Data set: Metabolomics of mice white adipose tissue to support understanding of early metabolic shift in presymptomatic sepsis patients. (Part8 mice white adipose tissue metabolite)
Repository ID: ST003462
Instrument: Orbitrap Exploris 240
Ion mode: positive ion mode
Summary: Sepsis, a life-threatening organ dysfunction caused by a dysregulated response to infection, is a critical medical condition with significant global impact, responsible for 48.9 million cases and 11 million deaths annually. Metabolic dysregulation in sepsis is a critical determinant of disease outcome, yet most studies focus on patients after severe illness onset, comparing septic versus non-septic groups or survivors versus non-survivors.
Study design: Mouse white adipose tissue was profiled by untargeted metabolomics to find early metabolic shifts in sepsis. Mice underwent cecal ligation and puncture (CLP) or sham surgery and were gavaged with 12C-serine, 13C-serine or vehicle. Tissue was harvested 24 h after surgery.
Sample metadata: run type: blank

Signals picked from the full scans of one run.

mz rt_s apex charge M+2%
96.044 698 8.5e4 - -
404.311 698 8.0e4 - -
565.856 698 7.2e4 - -
133.959 698 6.2e4 - -
313.178 698 5.2e4 - -
255.232 699 4.3e5 1 -
237.221 699 1.3e5 - -
115.039 699 1.3e5 - -
97.101 699 8.4e4 - -
518.812 699 8.1e4 - -
609.881 699 7.4e4 - -
343.296 699 6.4e4 - -
184.133 699 5.8e4 - -
272.258 700 2.2e5 - -
277.214 700 1.4e5 - -
315.134 700 7.8e4 - -
253.946 700 5.4e4 - -
377.326 700 1.4e5 - -
395.356 700 7.7e4 - -
218.212 700 7.2e4 - -
496.421 700 6.6e4 - -
119.086 700 5.9e4 - -
337.235 701 9.6e4 - -
241.180 701 8.3e4 - -
791.595 701 8.3e4 - -
183.138 701 8.1e4 - -
514.790 701 6.4e4 - -
181.987 701 5.2e4 - -
267.268 702 8.2e4 - -
336.326 702 7.3e4 - -
760.464 702 6.7e4 - -
448.350 702 6.4e4 - -
431.778 702 6.1e4 - -
245.051 702 5.7e4 - -
746.562 702 2.8e5 1 -
340.358 702 1.9e5 - -
326.147 702 8.1e4 - -
129.091 702 7.9e4 - -
213.185 702 6.9e4 - -
684.203 702 5.7e4 - -
449.360 703 1.1e5 - -
491.309 703 9.1e4 - -
163.075 703 8.4e4 - -
538.539 703 8.1e4 - -
309.241 703 6.5e4 - -
143.070 704 8.4e4 - -
229.143 704 6.7e4 - -
393.298 705 2.5e5 - -
270.316 705 1.4e5 - -
198.185 705 9.2e4 - -
632.277 705 8.2e4 - -
529.332 705 7.5e4 - -
196.126 705 6.6e4 - -
481.891 705 6.1e4 - -
114.055 705 6.0e4 - -
537.149 706 1.1e5 - -
388.342 706 8.4e4 - -
281.211 706 7.0e4 - -
371.101 706 3.1e5 1 -
595.372 706 7.4e4 - -
153.127 706 7.2e4 - -
200.164 706 7.0e4 - -
503.799 706 6.7e4 - -
716.437 706 5.8e4 - -
142.123 706 4.8e4 - -
98.079 707 8.5e4 - -
521.829 707 8.5e4 - -
287.269 707 6.9e4 - -
158.118 707 6.7e4 - -
89.964 707 6.5e4 - -
152.969 707 5.9e4 - -
427.378 708 2.7e5 1 -
402.358 708 1.0e5 - -
296.899 708 9.4e4 - -
249.206 708 8.5e4 - -
299.014 708 6.9e4 - -
256.300 708 5.4e4 - -
311.164 708 1.1e5 - -
444.405 708 9.5e4 - -
139.075 708 8.4e4 - -
551.345 708 8.2e4 - -
193.159 708 6.7e4 - -
549.455 708 6.5e4 - -
587.868 709 7.8e4 - -
347.125 709 6.5e4 - -
369.384 710 2.4e5 - -
369.428 710 8.0e4 - -
609.881 710 7.3e4 - -
313.177 710 6.6e4 - -
184.133 710 6.5e4 - -
774.557 710 6.5e4 - -
760.463 710 6.2e4 - -
422.312 710 5.9e4 - -
491.309 710 8.8e4 - -
481.817 710 7.9e4 - -
213.160 710 6.8e4 - -
67.054 710 6.2e4 - -
271.206 711 1.0e5 - -
137.096 711 9.0e4 - -
376.819 711 7.7e4 - -
89.071 711 7.5e4 - -
619.527 711 7.3e4 - -
434.852 711 6.6e4 - -
423.275 711 6.3e4 - -
285.206 711 6.1e4 - -
716.437 711 5.7e4 - -
730.532 712 1.1e5 - -
109.065 712 8.3e4 - -
315.134 712 6.9e4 - -
556.442 712 6.2e4 - -
135.102 712 6.1e4 - -
93.070 712 6.0e4 - -
187.133 713 8.4e4 - -
297.242 713 7.5e4 - -
551.847 713 5.3e4 - -
571.461 713 2.4e5 - -
543.842 713 1.1e5 - -
532.710 713 7.4e4 - -
155.047 713 5.8e4 - -
319.284 714 6.3e4 - -
631.894 714 5.8e4 - -
229.143 714 5.8e4 - -
496.421 714 5.6e4 - -
181.987 714 5.4e4 - -
686.505 715 1.7e5 1 -
245.051 715 5.8e4 - -
267.231 715 5.4e4 - -
377.229 715 2.4e5 - -
551.345 715 8.4e4 - -
579.361 715 6.1e4 - -
270.279 716 1.5e5 - -
348.275 716 1.0e5 - -
144.066 716 8.1e4 - -
123.055 716 6.3e4 - -
288.290 716 5.9e4 - -
343.296 716 5.3e4 - -
85.101 717 8.1e4 - -
119.086 717 6.3e4 - -
207.174 717 6.2e4 - -
233.175 717 5.5e4 - -
642.479 717 2.2e5 - -
190.988 717 7.7e4 - -
168.102 717 7.1e4 - -
521.829 717 7.0e4 - -
241.180 717 6.0e4 - -
244.227 717 6.0e4 - -
142.086 717 5.8e4 - -
422.311 717 5.2e4 - -
326.147 718 1.0e5 - -
538.539 718 7.1e4 - -
529.332 718 6.9e4 - -
267.268 718 6.7e4 - -
514.790 718 6.1e4 - -
128.964 718 5.7e4 - -
269.174 718 5.7e4 - -
121.954 718 5.6e4 - -
218.212 718 5.5e4 - -
136.990 719 6.7e4 - -
313.178 719 6.4e4 - -
135.969 719 5.4e4 - -
158.962 719 8.7e4 - -
135.117 719 8.7e4 - -
184.133 719 6.4e4 - -
300.290 720 3.9e5 1 -
394.353 720 2.6e5 1 -
388.394 720 2.2e5 1 -
719.704 720 6.0e4 - -
664.662 720 5.9e4 - -
200.164 721 9.5e4 - -
573.358 721 7.6e4 - -
653.406 721 6.3e4 - -
556.442 721 5.4e4 - -
598.452 721 2.5e5 - -
533.280 721 1.5e5 1 -
115.039 721 1.4e5 - -
150.112 721 8.7e4 - -
415.211 721 7.4e4 - -
237.185 721 7.3e4 - -
632.277 721 6.2e4 - -
114.066 721 6.0e4 - -
730.530 722 6.3e4 - -
154.123 722 5.7e4 - -
440.268 722 5.3e4 - -
467.301 723 6.6e4 - -
141.001 723 5.8e4 - -
192.008 723 5.8e4 - -
599.456 723 8.2e4 - -
518.813 723 8.0e4 - -
207.159 723 5.3e4 - -
549.507 724 6.6e4 - -
181.987 724 5.8e4 - -
366.373 724 5.3e4 - -
155.118 724 4.9e4 - -
206.988 725 7.9e4 - -
230.183 725 7.0e4 - -
601.375 725 6.1e4 - -
537.463 725 5.5e4 - -
98.079 725 6.4e4 - -
133.962 725 5.2e4 - -
571.430 725 5.2e4 - -
230.890 726 7.1e4 - -
365.303 726 6.7e4 - -
431.777 726 6.0e4 - -
143.107 726 5.9e4 - -
719.703 727 7.5e4 - -
359.243 727 7.4e4 - -
70.073 727 7.2e4 - -
573.358 727 7.1e4 - -
608.385 727 6.9e4 - -
130.123 727 5.7e4 - -
554.429 727 2.5e5 1 23
177.956 727 6.9e4 - -
422.311 727 5.7e4 - -
445.288 727 5.4e4 - -
388.342 728 1.4e5 - -
746.564 728 8.0e4 - -
579.361 728 7.6e4 - -
131.070 728 7.5e4 - -
106.086 728 6.4e4 - -
511.327 728 6.3e4 - -
119.086 728 5.1e4 - -
97.101 729 6.4e4 - -
587.868 729 5.9e4 - -
128.964 729 5.9e4 - -
702.537 729 1.4e5 - -
507.793 729 1.0e5 - -
89.085 729 8.8e4 - -
287.149 729 6.4e4 - -
402.358 729 6.4e4 - -
239.200 729 4.9e4 - -
295.225 729 4.9e4 - -
511.403 730 8.7e4 - -
187.096 730 6.2e4 - -
774.557 730 6.2e4 - -
448.350 730 5.2e4 - -
257.248 730 5.2e4 - -
199.126 731 7.4e4 - -
299.014 731 7.3e4 - -
467.301 731 7.1e4 - -
380.337 731 6.9e4 - -
153.127 731 6.9e4 - -
136.990 731 6.5e4 - -
716.437 731 6.4e4 - -
658.510 731 1.9e5 1 -
84.044 731 7.8e4 - -
246.178 731 7.0e4 - -
521.828 731 6.8e4 - -
129.048 731 6.7e4 - -
154.123 731 6.2e4 - -
469.329 731 6.2e4 - -
185.154 731 6.1e4 - -
218.212 731 5.6e4 - -
730.531 732 9.5e4 - -
631.393 732 7.5e4 - -
294.219 732 7.0e4 - -
237.221 732 6.4e4 - -
434.852 732 6.2e4 - -
670.233 732 5.4e4 - -
199.133 732 5.4e4 - -
281.210 732 5.1e4 - -
337.932 732 5.1e4 - -
510.400 733 2.3e5 - -
88.022 733 6.3e4 - -
267.230 733 9.4e4 - -
67.054 733 7.4e4 - -
804.489 733 6.9e4 - -
297.242 733 6.6e4 - -
343.296 733 6.2e4 - -
135.102 733 5.7e4 - -
489.314 733 5.6e4 - -
440.268 733 5.3e4 - -
135.080 733 5.0e4 - -
344.316 734 1.8e5 - -
415.211 734 7.0e4 - -
336.326 734 6.5e4 - -
125.107 734 6.2e4 - -
614.484 735 2.3e5 1 -
466.374 735 1.7e5 - -
121.954 735 6.8e4 - -
684.203 735 6.4e4 - -
200.165 735 6.2e4 - -
496.421 735 5.4e4 - -
287.269 735 6.9e4 - -
136.990 735 6.4e4 - -
187.097 735 6.2e4 - -
123.055 735 5.9e4 - -
297.279 736 2.0e5 - -
103.075 736 7.2e4 - -
202.144 736 5.8e4 - -
337.272 737 9.7e4 - -
323.916 737 7.9e4 - -
184.144 737 6.0e4 - -
253.946 737 5.6e4 - -
570.457 737 2.3e5 1 -
595.372 737 9.8e4 - -
385.136 737 7.8e4 - -
452.395 737 6.3e4 - -
361.222 737 6.2e4 - -
503.799 738 7.2e4 - -
549.507 738 6.7e4 - -
70.073 738 6.7e4 - -
551.346 738 6.4e4 - -
700.262 738 6.3e4 - -
215.126 738 6.0e4 - -
647.559 738 4.9e4 - -
579.362 739 8.9e4 - -
243.195 739 7.3e4 - -
423.275 739 6.4e4 - -
380.301 739 5.4e4 - -
89.964 739 6.6e4 - -
511.328 739 6.5e4 - -
328.012 739 6.4e4 - -
155.047 739 6.2e4 - -
668.685 739 5.2e4 - -
526.431 740 2.4e5 1 -
642.479 740 1.8e5 1 -
206.988 740 7.2e4 - -
347.125 740 7.2e4 - -
664.662 740 5.5e4 - -
139.075 740 7.9e4 - -
477.301 740 6.7e4 - -
309.240 741 9.4e4 - -
256.300 741 5.7e4 - -
87.084 742 2.2e5 - -
504.389 742 1.4e5 - -
422.348 742 9.1e4 - -
397.272 742 6.7e4 - -
253.143 742 6.6e4 - -
225.185 742 5.4e4 - -
480.373 742 1.0e5 - -
85.101 742 7.4e4 - -
380.337 742 6.7e4 - -
522.753 742 6.5e4 - -
313.178 742 6.5e4 - -
521.829 742 5.8e4 - -
282.204 742 5.0e4 - -
221.190 742 4.6e4 - -
482.405 743 2.7e5 1 -
598.452 743 2.2e5 1 -
491.309 743 7.8e4 - -
287.258 743 6.9e4 - -
127.112 743 6.8e4 - -
543.842 743 6.1e4 - -
503.887 744 2.1e5 - -
601.374 744 8.1e4 - -
70.073 744 6.8e4 - -
106.086 744 6.0e4 - -
402.358 744 5.7e4 - -
434.852 744 5.4e4 - -
479.371 744 3.3e5 - -
691.350 744 7.5e4 - -
422.311 744 6.3e4 - -
514.789 744 5.3e4 - -
340.358 744 4.9e4 - -
438.379 745 2.7e5 - -
385.379 745 1.9e5 - -
467.301 745 8.2e4 - -
187.096 745 6.8e4 - -
196.126 745 6.8e4 - -
533.340 745 5.6e4 - -
181.987 745 5.3e4 - -
289.274 746 3.3e5 - -
474.415 746 1.0e5 - -
246.862 746 9.2e4 - -
306.300 746 8.3e4 - -
287.149 746 7.3e4 - -
197.117 746 6.9e4 - -
121.954 746 6.3e4 - -
361.222 746 5.9e4 - -
427.303 746 1.6e5 - -
119.086 746 6.4e4 - -
313.310 746 6.1e4 - -
431.777 746 6.1e4 - -
439.379 747 2.3e5 - -
377.326 747 1.5e5 - -
158.962 747 8.5e4 - -
387.310 747 7.4e4 - -
719.703 747 7.0e4 - -
332.289 747 6.2e4 - -
215.126 747 5.7e4 - -
653.407 747 5.3e4 - -
394.353 748 2.1e5 - -
554.429 748 2.1e5 1 -
199.126 748 7.4e4 - -
319.284 748 6.8e4 - -
305.248 748 5.8e4 - -
333.300 748 2.6e5 - -
495.345 748 7.5e4 - -
532.710 748 6.8e4 - -
285.206 748 6.7e4 - -
573.358 748 6.7e4 - -
454.767 748 5.5e4 - -
320.920 748 5.5e4 - -
350.327 749 1.7e5 - -
207.174 749 7.2e4 - -
143.107 749 6.9e4 - -
529.333 749 6.9e4 - -
160.982 749 6.6e4 - -
103.075 749 5.8e4 - -
423.275 749 5.8e4 - -
